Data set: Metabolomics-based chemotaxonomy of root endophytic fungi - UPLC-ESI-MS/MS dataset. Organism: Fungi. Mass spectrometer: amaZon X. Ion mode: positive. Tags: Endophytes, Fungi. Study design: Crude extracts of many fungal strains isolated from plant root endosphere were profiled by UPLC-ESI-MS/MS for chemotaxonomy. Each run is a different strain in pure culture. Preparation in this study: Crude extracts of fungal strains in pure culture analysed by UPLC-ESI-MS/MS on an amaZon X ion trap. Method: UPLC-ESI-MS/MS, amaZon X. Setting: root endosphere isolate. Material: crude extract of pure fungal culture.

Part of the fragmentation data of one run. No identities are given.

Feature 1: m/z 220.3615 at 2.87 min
faint [0-10%]: [149.0186]
moderate [10-30%]: [198.8137 191.1630 189.9280 209.0218 188.9907 162.9986 203.1381]
intense [30-100%]: [202.1193 161.0666]

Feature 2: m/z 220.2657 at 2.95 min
faint [0-10%]: [134.0517 163.2090]
moderate [10-30%]: [200.9073 203.8971 105.0449 135.1296 199.8495 137.1778]
intense [30-100%]: [202.0210 161.0544]

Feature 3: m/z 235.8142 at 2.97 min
intense [30-100%]: [159.0870 189.0989 191.1336 185.0545 203.0771 175.0575 207.0954 147.0546 176.0637 190.0812]

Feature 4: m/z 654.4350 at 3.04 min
moderate [10-30%]: [228.1415 186.1484 626.2731 527.2833 541.4474]
intense [30-100%]: [196.1507 210.1108 214.0353 541.1550 441.2585]

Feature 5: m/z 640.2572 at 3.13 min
faint [0-10%]: [595.9420 620.9617]
moderate [10-30%]: [427.0919 612.3115 428.2418 603.0115 528.2188]
intense [30-100%]: [196.1212 214.0883 527.3165]

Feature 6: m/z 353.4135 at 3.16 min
faint [0-10%]: [334.1662 166.0196 325.0200]
moderate [10-30%]: [215.9565 320.9522 286.0138 287.0297]
intense [30-100%]: [214.9621 284.9834 165.0048]

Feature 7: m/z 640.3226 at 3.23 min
moderate [10-30%]: [197.0761 526.9998 528.3158 427.2395 469.0057 511.2647]
intense [30-100%]: [196.1419 214.1041 640.3185 527.2610]

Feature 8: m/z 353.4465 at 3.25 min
faint [0-10%]: [334.0623 166.0068]
moderate [10-30%]: [320.9564 285.9780 286.9811 216.9451 215.9442]
intense [30-100%]: [285.0041 214.9647 165.0635]

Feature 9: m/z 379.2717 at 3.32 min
intense [30-100%]: [253.1651 252.1592 293.2555 195.0929 199.1165 275.8851 333.8958 362.2202 171.0770 254.0626]

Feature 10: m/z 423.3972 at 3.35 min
intense [30-100%]: [362.1985 379.1337 361.0194 405.1552 377.9346 385.2444 217.1191 406.1292 359.0304 236.9954]

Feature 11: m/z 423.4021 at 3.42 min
intense [30-100%]: [317.0182 362.2567 405.1414 404.0883 361.0305 378.9908 336.9242 381.0755 406.8996 299.2410]

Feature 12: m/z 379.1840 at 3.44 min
intense [30-100%]: [253.2081 195.0961 159.0843 157.0933 251.1017 293.1733 361.1796 193.0792 359.0518 199.0707]

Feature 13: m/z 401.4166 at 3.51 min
intense [30-100%]: [133.0788 313.1580 357.1307 145.0619 251.0607 295.0908 195.0798 177.0838 189.0442 207.0834]

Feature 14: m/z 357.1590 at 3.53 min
moderate [10-30%]: [313.1728 286.9786 177.0876 269.0911]
intense [30-100%]: [133.0827 145.0517 216.9332 339.1733 207.0986 251.0917]

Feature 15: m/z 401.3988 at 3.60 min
intense [30-100%]: [133.0681 357.1267 145.0350 313.1641 195.0472 177.0257 251.0977 295.1216 207.0323 189.0112]

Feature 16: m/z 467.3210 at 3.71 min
intense [30-100%]: [449.1920 449.9155 380.8871 423.1469 334.1408 450.3821 448.1572 429.9831 457.6503 421.9479]

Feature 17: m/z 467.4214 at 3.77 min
moderate [10-30%]: [425.0587 405.0565 447.0991 317.0699 459.0232 424.2301 354.0856 334.9841]
intense [30-100%]: [423.1966 448.2356]

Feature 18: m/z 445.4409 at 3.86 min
moderate [10-30%]: [207.0935 295.1050]
intense [30-100%]: [357.1599 133.0818 401.1835 145.0804 177.0212 188.9864 251.0535 339.1782]

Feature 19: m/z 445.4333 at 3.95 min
intense [30-100%]: [133.0219 401.1896 357.1481 145.0566 295.1259 251.0696 239.0555 188.9870 339.2119 215.0915]

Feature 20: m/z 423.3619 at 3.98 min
intense [30-100%]: [325.0701 156.0867 406.1779 364.9592 405.2498 406.9608 282.0731 381.1499 380.0641 236.1322]

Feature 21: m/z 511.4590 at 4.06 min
moderate [10-30%]: [405.1718 449.2311 468.2543 361.1349 273.1033 493.2306 492.3440 317.0873]
intense [30-100%]: [467.1755 492.1761]

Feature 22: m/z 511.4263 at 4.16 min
faint [0-10%]: [380.2617 317.1812]
moderate [10-30%]: [493.2760 493.0318 468.1918 492.2229 423.1886 450.1155 404.9595]
intense [30-100%]: [467.2004]

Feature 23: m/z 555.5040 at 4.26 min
moderate [10-30%]: [493.2546 536.2847 512.2975 467.2016 513.2609 468.1875 405.2043 537.2077 362.1467]
intense [30-100%]: [511.1817]

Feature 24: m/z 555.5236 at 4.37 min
moderate [10-30%]: [483.0851 304.1151 517.7719 538.8344 406.1151 389.2405 512.2101 467.2090]
intense [30-100%]: [511.2288 405.2324]

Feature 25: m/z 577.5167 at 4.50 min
intense [30-100%]: [533.2939 215.1348 489.2075 295.1317 339.1189 471.2116 559.0604 383.1313 327.2119 239.1436]

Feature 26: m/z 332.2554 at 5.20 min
faint [0-10%]: [214.0388 196.0421]
moderate [10-30%]: [314.0561 180.0455 297.0856]
intense [30-100%]: [296.0939]

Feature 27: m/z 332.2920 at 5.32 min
faint [0-10%]: [214.0240 314.9587 196.0678 297.0276]
moderate [10-30%]: [314.0814 313.2167 180.0110]
intense [30-100%]: [296.0732]

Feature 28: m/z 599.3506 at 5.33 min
moderate [10-30%]: [580.2628 511.1362 302.0724 582.1592 597.1501 556.2849 556.1229]
intense [30-100%]: [555.2256 580.0480 537.1410]

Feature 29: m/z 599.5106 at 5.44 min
moderate [10-30%]: [566.0906 328.1029 582.9763 561.9000]
intense [30-100%]: [555.1989 449.1998 581.2413 536.1268 582.1068 537.1201]

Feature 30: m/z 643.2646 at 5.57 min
moderate [10-30%]: [607.0781 641.2695 354.1224 196.1324 600.1671 493.1897]
intense [30-100%]: [623.1392 599.2378 624.2192 625.2382]

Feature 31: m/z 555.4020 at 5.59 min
intense [30-100%]: [511.1455 518.0734 537.2013 494.1317 491.1863 536.1076 538.2007 539.2195 492.2258 493.1230]

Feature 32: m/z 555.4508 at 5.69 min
moderate [10-30%]: [535.9952 426.0828 538.1097 290.1447 469.1122]
intense [30-100%]: [511.1580 493.2032 537.1537 494.1583 492.0331]

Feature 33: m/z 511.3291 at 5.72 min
moderate [10-30%]: [495.0510 448.9422 465.1091 476.0488]
intense [30-100%]: [493.1565 491.1000 494.1955 492.1472 464.0404 467.2551]

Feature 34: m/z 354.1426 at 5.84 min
faint [0-10%]: [178.9969 207.2122]
moderate [10-30%]: [308.0558 165.0027 337.1083 214.9637 284.9819]
intense [30-100%]: [336.0729 150.9911 208.0162]

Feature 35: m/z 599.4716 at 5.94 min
moderate [10-30%]: [580.1037 381.0848 582.2068 561.7815]
intense [30-100%]: [303.0726 555.2144 562.0864 581.2762 537.1272 556.1115]

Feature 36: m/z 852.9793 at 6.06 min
faint [0-10%]: [708.3737 399.3036]
moderate [10-30%]: [398.3050]
intense [30-100%]: [706.4173 707.4244]

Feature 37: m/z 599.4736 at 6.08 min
moderate [10-30%]: [468.1899 283.0672 537.2731 526.8348 467.2373 530.1654 509.9013 482.0062]
intense [30-100%]: [495.1028 555.2083]

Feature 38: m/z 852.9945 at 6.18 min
faint [0-10%]: [399.3356]
moderate [10-30%]: [398.3381 708.3324]
intense [30-100%]: [706.4236 707.3590]

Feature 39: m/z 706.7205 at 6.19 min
faint [0-10%]: [380.3550 562.3299]
moderate [10-30%]: [561.3014 399.2859]
intense [30-100%]: [560.3141 398.3203]

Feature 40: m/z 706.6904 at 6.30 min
moderate [10-30%]: [643.0013 520.9871 641.8591 399.3197 687.1788 520.0217]
intense [30-100%]: [560.3212 398.2999 519.0098 561.3958]

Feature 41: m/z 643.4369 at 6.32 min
intense [30-100%]: [599.2498 349.1584 625.1971 516.9845 517.9855 581.0417 624.0680 197.1758 348.0932 316.0784]

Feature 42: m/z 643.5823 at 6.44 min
faint [0-10%]: [625.2179 607.1049 508.1646 624.2244]
moderate [10-30%]: [377.0709 375.0880 599.2958 606.1481]
intense [30-100%]: [376.1345 290.0660]

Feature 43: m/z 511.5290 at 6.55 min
faint [0-10%]: [467.1894 430.0986 492.2018 494.0729 494.2391 480.1274]
moderate [10-30%]: [495.1383 493.1684 404.1896]
intense [30-100%]: [403.1585]

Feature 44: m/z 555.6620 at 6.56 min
moderate [10-30%]: [486.2037 526.0425 404.1750]
intense [30-100%]: [487.1221 537.1428 290.0309 538.1431 536.0765 511.1730 442.1549]

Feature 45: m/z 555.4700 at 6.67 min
moderate [10-30%]: [511.0189 537.1302 511.2463 494.3036 475.0431 493.2922 539.1587 520.0603]
intense [30-100%]: [538.1147 536.1521]

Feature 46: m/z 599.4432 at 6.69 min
moderate [10-30%]: [474.0565 582.2061 564.2390 580.1689]
intense [30-100%]: [581.1948 302.0950 555.2065 534.2352 473.1202 563.1404]

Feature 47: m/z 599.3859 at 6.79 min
moderate [10-30%]: [418.6568 575.9293 584.5225]
intense [30-100%]: [581.1982 555.2446 582.2222 563.1138 580.1337 556.2297 534.2551]

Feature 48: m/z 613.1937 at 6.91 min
faint [0-10%]: [596.2074 310.1560 298.1221 268.9883]
moderate [10-30%]: [250.0568 595.1765 280.1122 268.1027 329.0844]
intense [30-100%]: [328.1328]

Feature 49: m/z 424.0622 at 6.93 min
moderate [10-30%]: [407.2013 378.1744 315.1249 306.0345 404.1731 220.0266 375.2064]
intense [30-100%]: [406.1766 377.1496 405.2376]

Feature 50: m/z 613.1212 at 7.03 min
moderate [10-30%]: [459.1884 329.0928]
intense [30-100%]: [328.1499 511.1176 593.1935 493.1274 595.1110 594.1794 479.2057 495.1823]

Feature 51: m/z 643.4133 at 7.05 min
moderate [10-30%]: [607.0660 596.1699 575.1459 624.2219 446.1743 594.0054]
intense [30-100%]: [625.1119 593.1545 475.1537 599.2479]

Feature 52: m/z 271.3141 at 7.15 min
faint [0-10%]: [168.0800]
moderate [10-30%]: [241.1466]
intense [30-100%]: [251.0531 151.0844 193.2402 197.8031 174.0840]

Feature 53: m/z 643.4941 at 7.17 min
intense [30-100%]: [542.0396 624.1736 511.0503 599.2572 490.8031 329.1798 633.0068 354.8610 298.0908 380.7465]

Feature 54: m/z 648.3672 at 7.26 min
faint [0-10%]: [364.9258 361.8275 362.9654 441.0764 336.0069 333.9370]
moderate [10-30%]: [334.9472 392.9446]
intense [30-100%]: [391.9083]

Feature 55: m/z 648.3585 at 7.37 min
faint [0-10%]: [333.9440 519.9825 321.9117 389.9729 617.0255]
moderate [10-30%]: [334.9614 364.9703 361.9156]
intense [30-100%]: [391.9391 392.9321]

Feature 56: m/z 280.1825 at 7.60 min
faint [0-10%]: [261.1714 243.1765 181.0408 252.1094]
moderate [10-30%]: [182.0161 153.0456]
intense [30-100%]: [180.0431]

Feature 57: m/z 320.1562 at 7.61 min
faint [0-10%]: [272.1555]
moderate [10-30%]: [161.9681 291.1064 189.9756]
intense [30-100%]: [290.0670]

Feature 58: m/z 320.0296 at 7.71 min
faint [0-10%]: [301.1138 181.0443 289.0665 165.0591]
moderate [10-30%]: [161.9586 189.9900 272.1018]
intense [30-100%]: [290.0862]

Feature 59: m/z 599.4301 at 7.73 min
intense [30-100%]: [581.1693 580.2648 562.1658 537.1315 563.1666 555.1951 582.1650 397.0880 348.1353 553.8177]

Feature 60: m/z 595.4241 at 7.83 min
moderate [10-30%]: [280.0907 310.1413 459.1115 578.1738 298.1525 329.1253 359.1044]
intense [30-100%]: [577.1782 328.1093 477.1868]
